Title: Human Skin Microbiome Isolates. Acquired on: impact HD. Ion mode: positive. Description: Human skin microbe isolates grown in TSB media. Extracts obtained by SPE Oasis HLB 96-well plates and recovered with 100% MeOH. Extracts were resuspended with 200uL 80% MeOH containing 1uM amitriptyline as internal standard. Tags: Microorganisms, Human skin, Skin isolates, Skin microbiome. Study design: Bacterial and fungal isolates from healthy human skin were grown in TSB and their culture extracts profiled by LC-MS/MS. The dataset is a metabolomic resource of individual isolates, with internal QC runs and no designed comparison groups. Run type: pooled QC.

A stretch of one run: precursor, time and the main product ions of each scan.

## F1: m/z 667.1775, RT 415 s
[[73.0143,14.0], [149.0216,25.6], [167.0342,20.1], [225.0262,30.2], [239.0794,26.4], [284.9973,21.2], [299.0500,17.4], [341.0081,33.5], [342.0093,12.7], [355.0607,25.0], [359.0200,100.0], [360.0201,31.8], [361.0186,17.1], [429.0829,19.2]]

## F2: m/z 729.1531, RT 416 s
[[211.0020,12.4], [285.0255,60.2], [286.0266,12.1], [359.0473,11.6], [467.0974,100.0], [468.0983,44.5], [469.0963,26.1], [470.0961,6.3], [541.1181,80.5], [542.1194,42.7], [543.1170,26.3], [544.1173,8.9], [615.1399,6.2], [729.1525,9.0]]

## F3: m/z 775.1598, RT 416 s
[[285.0258,59.2], [286.0264,13.0], [467.0978,85.3], [468.0983,38.8], [469.0960,22.5], [541.1183,68.0], [542.1197,35.9], [543.1175,23.9], [707.1702,100.0], [708.1711,67.4], [709.1694,52.4], [710.1694,21.2], [729.1526,22.2], [730.1528,14.6]]

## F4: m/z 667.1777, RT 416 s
[[73.0142,14.3], [147.0416,12.6], [149.0214,23.7], [167.0339,22.0], [225.0259,29.1], [239.0795,30.3], [284.9956,22.8], [299.0495,21.3], [341.0076,31.4], [355.0605,25.4], [359.0197,100.0], [360.0199,30.4], [361.0181,20.2], [429.0826,18.7]]

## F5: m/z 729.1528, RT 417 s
[[211.0005,12.5], [285.0254,54.2], [286.0258,10.2], [359.0464,14.3], [467.0973,100.0], [468.0982,40.4], [469.0958,26.2], [541.1189,73.3], [542.1201,37.9], [543.1165,24.3], [544.1185,8.3], [615.1409,7.3], [685.4364,22.3], [686.4392,12.8]]

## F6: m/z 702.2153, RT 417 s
[[223.0469,39.1], [225.0260,20.4], [281.0382,18.6], [284.9969,32.8], [299.0497,51.4], [300.0504,13.5], [341.0080,15.6], [355.0611,100.0], [356.0610,33.6], [357.0583,20.7], [359.0194,45.5], [360.0204,12.8], [371.0925,16.4], [429.0833,17.1]]

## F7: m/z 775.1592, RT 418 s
[[285.0255,63.4], [286.0258,11.6], [467.0967,88.6], [468.0988,42.1], [469.0958,28.7], [541.1182,69.8], [542.1198,39.2], [543.1161,22.1], [707.1708,100.0], [708.1714,70.5], [709.1693,54.0], [710.1704,21.3], [729.1538,20.3], [731.1531,12.1]]

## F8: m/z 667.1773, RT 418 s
[[147.0411,13.0], [149.0217,31.6], [207.0140,13.0], [221.0682,13.2], [225.0255,28.4], [239.0805,36.8], [284.9961,27.6], [299.0506,28.9], [341.0076,24.9], [355.0596,25.4], [359.0185,100.0], [360.0225,28.1], [361.0172,17.0], [429.0808,14.4]]

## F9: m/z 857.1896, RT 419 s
[[285.0288,0.8], [355.0616,1.6], [357.0605,0.9], [467.1020,0.9], [541.1172,0.8], [707.1709,6.4], [708.1682,5.1], [709.1696,3.4], [710.1691,1.6], [711.1698,0.6], [729.1504,0.9], [731.1506,0.6], [855.2142,1.7], [857.1893,100.0]]

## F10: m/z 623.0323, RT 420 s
[[289.9310,7.1], [331.9444,11.5], [351.9513,9.3], [393.9630,23.2], [413.9697,15.7], [415.9651,14.7], [455.9820,21.7], [457.9791,6.7], [475.9895,16.8], [477.9847,36.6], [540.0031,87.6], [541.0110,10.7], [558.0173,30.3], [623.0317,100.0]]

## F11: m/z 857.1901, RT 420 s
[[299.0520,1.1], [355.0610,1.0], [356.0640,0.5], [357.0609,1.2], [707.1710,1.5], [708.1658,1.2], [709.1722,1.5], [855.2103,0.9], [857.1896,100.0]]

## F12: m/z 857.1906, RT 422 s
[[223.0481,0.6], [299.0572,0.5], [355.0589,1.4], [356.0633,1.0], [357.0589,0.6], [359.0216,0.8], [429.0851,0.6], [707.1703,1.9], [708.1843,0.7], [709.1732,0.7], [710.1813,0.6], [855.2218,1.9], [857.1906,100.0]]

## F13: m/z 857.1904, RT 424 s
[[355.0583,1.1], [357.0594,1.1], [371.0905,1.1], [519.2427,1.1], [647.1652,1.2], [707.1784,3.5], [708.1678,1.4], [709.1505,1.1], [711.1691,1.5], [853.4675,1.1], [854.4830,1.3], [855.2297,7.2], [857.1896,100.0]]

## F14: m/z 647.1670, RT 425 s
[[227.0214,1.9], [237.0625,5.2], [238.0647,3.0], [239.0615,2.6], [283.0332,2.6], [284.9966,2.4], [299.0499,3.0], [301.0484,3.7], [355.0578,2.9], [356.0607,3.3], [357.0597,6.6], [358.0548,2.2], [611.4288,2.0], [647.1652,100.0]]

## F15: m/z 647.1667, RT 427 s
[[237.0620,6.1], [238.0660,2.5], [239.0631,3.8], [284.9977,2.9], [285.9973,1.8], [286.9948,1.9], [299.0505,2.3], [301.0490,3.3], [355.0635,2.9], [356.0630,2.4], [357.0607,5.3], [360.0186,2.0], [361.0226,2.5], [647.1660,100.0]]

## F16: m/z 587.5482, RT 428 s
[[184.8679,1.7], [284.8001,1.0], [519.2571,19.9], [520.2651,5.6], [521.2713,1.5], [585.4293,1.6], [585.4782,1.5], [585.5353,1.1], [587.5489,100.0]]

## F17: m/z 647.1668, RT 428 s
[[237.0641,7.5], [238.0658,5.0], [239.0641,4.1], [284.9983,3.3], [286.9948,2.1], [299.0518,3.7], [300.0517,3.5], [301.0479,2.5], [355.0630,4.4], [356.0614,4.3], [357.0585,7.3], [358.0582,2.6], [361.0183,2.8], [647.1658,100.0]]

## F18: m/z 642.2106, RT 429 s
[[223.0465,24.4], [225.0272,15.1], [237.0635,86.4], [238.0645,22.8], [281.0374,15.7], [284.9974,40.2], [285.9969,12.3], [299.0503,53.6], [300.0489,10.6], [355.0603,100.0], [356.0638,30.1], [357.0582,19.4], [359.0203,30.1], [640.4416,11.9]]

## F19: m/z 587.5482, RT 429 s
[[172.9597,0.8], [184.8689,2.8], [519.2596,18.4], [520.2626,5.1], [521.2690,1.1], [558.0132,0.7], [585.4780,1.7], [587.5478,100.0]]

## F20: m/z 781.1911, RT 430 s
[[223.0471,1.3], [284.9966,1.1], [299.0497,1.1], [300.0505,0.9], [301.0497,0.7], [355.0610,2.5], [356.0621,1.9], [357.0598,2.7], [358.0601,0.8], [359.0192,1.0], [360.0196,0.8], [361.0183,1.1], [373.0908,0.8], [781.1905,100.0]]

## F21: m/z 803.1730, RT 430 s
[[136.9757,6.0], [285.0250,15.5], [359.0475,60.3], [360.0495,17.5], [361.0465,11.4], [467.0975,78.4], [468.0981,35.5], [469.0965,19.5], [470.0970,4.9], [541.1186,100.0], [542.1196,52.6], [543.1169,37.1], [544.1190,10.3], [615.1381,7.7]]

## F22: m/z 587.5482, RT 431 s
[[133.8691,0.9], [346.7779,1.0], [519.2584,22.6], [520.2618,6.2], [585.4708,1.3], [587.5474,100.0]]

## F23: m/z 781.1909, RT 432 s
[[223.0480,1.4], [281.0388,0.9], [284.9959,1.1], [299.0494,2.2], [300.0491,1.0], [301.0482,1.2], [355.0614,3.1], [356.0611,2.6], [357.0587,3.1], [358.0592,0.9], [359.0210,1.4], [361.0181,1.1], [371.0928,0.9], [781.1907,100.0]]

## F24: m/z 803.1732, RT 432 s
[[136.9763,5.9], [285.0255,17.4], [359.0482,56.4], [360.0491,15.1], [361.0461,8.4], [467.0974,74.3], [468.0981,33.9], [469.0959,20.6], [470.0954,5.3], [541.1182,100.0], [542.1196,53.4], [543.1170,34.4], [544.1177,10.8], [615.1392,6.4]]

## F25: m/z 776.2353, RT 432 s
[[223.0471,30.0], [225.0268,13.3], [281.0379,18.2], [284.9976,22.5], [299.0500,46.3], [300.0508,12.1], [341.0079,14.3], [355.0609,100.0], [356.0616,36.8], [357.0598,20.8], [359.0198,35.2], [360.0200,10.8], [371.0927,27.2], [429.0829,20.9]]

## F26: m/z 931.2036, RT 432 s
[[359.0484,17.7], [467.0984,16.6], [468.0997,7.5], [541.1182,19.1], [542.1193,11.0], [543.1152,7.6], [781.1913,100.0], [782.1922,69.1], [783.1907,50.6], [784.1895,25.7], [785.1877,7.1], [803.1725,6.1], [804.1697,6.1], [931.2098,63.3]]

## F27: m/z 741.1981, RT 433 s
[[147.0423,17.7], [149.0220,33.7], [167.0339,27.7], [225.0263,19.0], [239.0789,25.8], [281.0383,34.7], [299.0496,100.0], [300.0509,25.5], [301.0491,18.5], [341.0085,17.8], [344.9658,18.7], [355.0597,20.2], [359.0190,46.3], [415.0295,25.8]]

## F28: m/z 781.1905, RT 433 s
[[223.0469,1.6], [284.9973,1.6], [299.0512,2.0], [300.0510,1.4], [301.0483,1.2], [355.0603,3.4], [356.0612,2.8], [357.0587,3.8], [358.0579,1.1], [359.0203,1.3], [360.0205,1.0], [361.0184,1.5], [431.0795,1.0], [781.1900,100.0]]

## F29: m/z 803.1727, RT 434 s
[[136.9760,6.1], [285.0254,16.7], [359.0479,54.6], [360.0489,16.0], [361.0455,8.3], [467.0976,74.8], [468.0984,33.5], [469.0958,19.9], [470.0952,5.4], [541.1183,100.0], [542.1190,52.6], [543.1169,35.0], [544.1169,10.3], [615.1397,6.5]]

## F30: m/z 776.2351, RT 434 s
[[223.0466,30.7], [225.0270,12.8], [281.0385,17.8], [284.9974,23.4], [299.0500,41.6], [300.0514,11.2], [341.0080,13.6], [355.0609,100.0], [356.0616,38.2], [357.0580,21.1], [359.0197,34.7], [360.0202,11.9], [371.0926,26.5], [429.0822,19.8]]

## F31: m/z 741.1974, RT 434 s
[[149.0215,36.4], [167.0337,26.2], [221.0668,19.1], [225.0263,20.9], [239.0790,27.0], [281.0376,39.5], [299.0497,100.0], [300.0503,28.5], [341.0073,22.2], [344.9665,16.1], [355.0610,24.7], [359.0203,51.8], [360.0186,19.7], [415.0296,28.3]]

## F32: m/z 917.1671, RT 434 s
[[359.0475,4.6], [467.0977,4.0], [541.1172,5.4], [781.1901,100.0], [782.1910,73.2], [783.1890,52.8], [784.1898,23.4], [785.1862,7.4]]

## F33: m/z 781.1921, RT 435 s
[[223.0479,2.0], [284.9977,1.8], [286.9953,1.1], [299.0510,2.5], [300.0517,1.5], [301.0486,1.6], [355.0616,4.0], [356.0622,3.4], [357.0595,4.4], [358.0607,1.2], [359.0193,1.7], [360.0210,1.2], [361.0187,1.7], [781.1917,100.0]]

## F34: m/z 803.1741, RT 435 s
[[136.9761,5.6], [285.0258,17.6], [359.0483,55.7], [360.0497,16.4], [361.0461,8.1], [467.0977,72.2], [468.0984,33.1], [469.0962,20.5], [470.0975,5.1], [541.1187,100.0], [542.1196,52.8], [543.1175,34.7], [544.1176,9.9], [615.1391,7.3]]

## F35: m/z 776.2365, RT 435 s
[[223.0469,31.8], [225.0269,12.0], [281.0382,16.7], [284.9971,24.0], [299.0503,44.7], [300.0508,12.8], [341.0084,14.7], [355.0612,100.0], [356.0621,35.6], [357.0595,19.9], [359.0198,36.5], [360.0204,12.2], [371.0930,27.3], [429.0824,20.9]]

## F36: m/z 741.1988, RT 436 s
[[147.0421,19.4], [149.0218,32.7], [167.0340,28.9], [225.0259,21.8], [239.0795,30.9], [281.0382,40.5], [299.0497,100.0], [300.0516,26.8], [341.0072,19.6], [344.9672,15.9], [355.0611,16.2], [359.0196,48.0], [360.0206,18.5], [415.0303,27.4]]

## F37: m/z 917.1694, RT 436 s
[[359.0484,6.2], [467.0985,4.2], [541.1165,5.1], [781.1898,100.0], [782.1902,77.1], [783.1893,56.1], [784.1890,24.4], [785.1889,8.0]]

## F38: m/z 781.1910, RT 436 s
[[223.0475,2.0], [281.0380,1.1], [284.9976,1.8], [299.0503,2.7], [300.0508,1.6], [301.0481,1.5], [355.0613,5.2], [356.0616,3.6], [357.0595,4.7], [358.0598,1.3], [359.0200,1.8], [360.0212,1.5], [361.0181,1.7], [781.1910,100.0]]

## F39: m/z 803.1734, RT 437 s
[[136.9760,6.3], [285.0258,16.5], [359.0481,56.0], [360.0490,16.1], [361.0465,8.2], [467.0974,73.6], [468.0981,32.4], [469.0961,19.6], [470.0963,5.2], [541.1182,100.0], [542.1194,54.1], [543.1173,35.1], [544.1171,10.2], [615.1386,7.0]]

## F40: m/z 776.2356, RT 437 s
[[223.0469,29.9], [225.0272,11.3], [281.0387,16.2], [284.9972,22.6], [299.0499,43.3], [300.0508,11.2], [341.0089,14.4], [355.0611,100.0], [356.0612,33.5], [357.0587,20.4], [359.0200,34.9], [360.0206,11.7], [371.0929,25.0], [429.0822,20.2]]

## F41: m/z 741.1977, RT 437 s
[[147.0422,15.0], [149.0218,35.8], [167.0344,24.1], [225.0267,25.4], [239.0791,25.8], [281.0388,31.2], [299.0499,100.0], [300.0505,27.5], [341.0079,17.5], [355.0616,18.4], [359.0194,53.9], [360.0190,14.0], [361.0181,13.7], [415.0304,22.4]]

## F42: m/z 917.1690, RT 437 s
[[359.0481,5.2], [467.0974,4.7], [541.1174,5.8], [781.1906,100.0], [782.1915,76.4], [783.1894,54.8], [784.1885,24.1], [785.1893,7.8]]

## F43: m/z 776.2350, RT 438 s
[[223.0468,31.4], [225.0270,14.4], [281.0374,16.8], [284.9970,29.0], [299.0501,49.1], [300.0504,14.0], [341.0087,15.1], [355.0607,100.0], [356.0609,35.7], [357.0585,20.5], [359.0195,42.5], [360.0208,13.6], [371.0925,22.9], [429.0829,18.4]]

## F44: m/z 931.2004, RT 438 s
[[359.0484,8.4], [467.0963,10.3], [468.0973,3.7], [541.1189,9.7], [542.1181,5.3], [543.1187,3.1], [781.1890,49.6], [782.1897,34.1], [783.1865,26.8], [784.1935,12.0], [785.1907,5.4], [803.1734,3.0], [804.1765,3.3], [931.2092,100.0]]

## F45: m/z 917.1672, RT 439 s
[[359.0442,4.3], [467.0953,6.2], [541.1179,5.2], [781.1899,100.0], [782.1911,79.2], [783.1890,52.2], [784.1876,22.1], [785.1898,8.0]]

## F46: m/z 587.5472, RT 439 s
[[104.9652,0.7], [519.2582,11.9], [520.2606,4.7], [521.2610,0.8], [585.4791,0.9], [587.5469,100.0]]

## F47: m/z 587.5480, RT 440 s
[[184.8689,0.7], [200.9312,0.5], [284.8013,0.6], [519.2579,12.7], [520.2602,3.9], [521.2672,0.6], [585.4436,0.6], [587.5474,100.0]]

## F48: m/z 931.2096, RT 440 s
[[299.0515,1.1], [355.0645,1.6], [356.0631,1.0], [357.0575,1.0], [359.0479,0.9], [467.1023,1.7], [468.0993,0.9], [541.1189,1.5], [781.1907,5.9], [782.1861,4.3], [783.1949,2.6], [784.1888,2.2], [929.2352,1.5], [931.2106,100.0]]

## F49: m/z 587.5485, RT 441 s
[[104.9642,0.7], [184.8711,0.9], [519.2592,11.5], [520.2655,4.8], [521.2722,0.6], [585.4629,0.6], [587.5482,100.0]]

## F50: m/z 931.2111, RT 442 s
[[172.9594,0.8], [284.9960,0.6], [355.0622,2.1], [356.0635,1.3], [357.0645,1.0], [359.0462,1.0], [467.0975,1.3], [541.1165,0.7], [781.1970,1.8], [782.1957,2.0], [783.1879,1.4], [784.1896,0.9], [929.2292,2.1], [931.2112,100.0]]

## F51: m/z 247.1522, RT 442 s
[[83.0287,4.4], [107.0328,12.7], [124.0608,100.0], [125.0655,5.2], [148.0631,17.1], [149.0681,6.0], [165.0912,10.1]]

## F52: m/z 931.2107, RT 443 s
[[225.0432,0.9], [268.9876,1.0], [355.0587,1.4], [357.0620,1.2], [359.0486,1.0], [429.0907,1.0], [467.0904,1.2], [542.1135,1.0], [781.1976,2.2], [782.1965,1.2], [783.1908,1.2], [784.2080,1.2], [929.2416,3.2], [931.2103,100.0]]

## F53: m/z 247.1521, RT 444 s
[[107.0332,10.2], [124.0614,100.0], [125.0644,6.4], [148.0637,25.3]]

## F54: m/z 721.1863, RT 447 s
[[237.0638,8.1], [239.0612,3.3], [299.0522,3.9], [355.0633,3.1], [356.0631,5.1], [357.0633,5.5], [359.0229,2.9], [361.0163,3.8], [431.0791,2.7], [519.2611,4.8], [587.5404,3.4], [588.5563,2.3], [685.4382,32.7], [721.1863,100.0]]

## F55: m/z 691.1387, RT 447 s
[[223.0462,1.4], [225.0446,0.9], [240.9522,0.8], [268.9827,1.0], [282.0353,0.8], [284.7999,1.2], [301.0485,0.9], [356.0600,1.1], [357.0576,2.0], [687.4473,5.9], [688.4522,5.7], [689.4387,1.2], [689.5013,1.5], [691.1379,100.0]]

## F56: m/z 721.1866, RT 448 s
[[237.0640,6.3], [239.0608,4.1], [285.9962,2.1], [355.0630,5.1], [356.0630,3.8], [357.0587,7.1], [359.0205,4.3], [360.0185,2.4], [361.0191,4.1], [431.0808,2.2], [519.2529,2.7], [587.5507,2.9], [685.4369,23.5], [721.1857,100.0]]

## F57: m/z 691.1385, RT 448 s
[[172.9598,1.2], [223.0469,1.3], [224.0470,0.9], [225.0244,1.1], [252.8586,0.9], [299.0519,1.7], [300.0509,1.2], [355.0638,1.3], [357.0593,1.5], [687.4387,3.4], [688.4446,2.0], [689.4447,0.9], [689.5018,0.9], [691.1395,100.0]]

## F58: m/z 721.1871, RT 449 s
[[237.0637,7.9], [238.0626,4.1], [239.0613,4.3], [284.9980,3.5], [286.9914,2.7], [299.0511,2.9], [355.0587,6.2], [356.0609,5.2], [357.0595,6.6], [359.0193,3.1], [361.0180,2.7], [431.0782,3.0], [685.4371,18.0], [721.1863,100.0]]

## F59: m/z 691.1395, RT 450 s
[[200.9370,1.2], [223.0478,1.2], [224.0459,0.9], [225.0272,0.8], [299.0507,0.8], [300.0515,1.5], [355.0615,1.0], [356.0664,1.0], [357.0564,1.5], [358.0555,0.9], [687.4446,4.6], [688.4454,4.0], [689.5096,1.0], [691.1395,100.0]]

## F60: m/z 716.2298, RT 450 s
[[223.0468,19.5], [237.0636,96.0], [238.0654,20.6], [281.0363,17.9], [284.9973,29.9], [299.0489,40.3], [341.0071,23.7], [355.0612,100.0], [356.0614,29.4], [357.0590,21.4], [359.0198,52.2], [360.0213,21.6], [371.0914,19.9], [429.0838,26.7]]
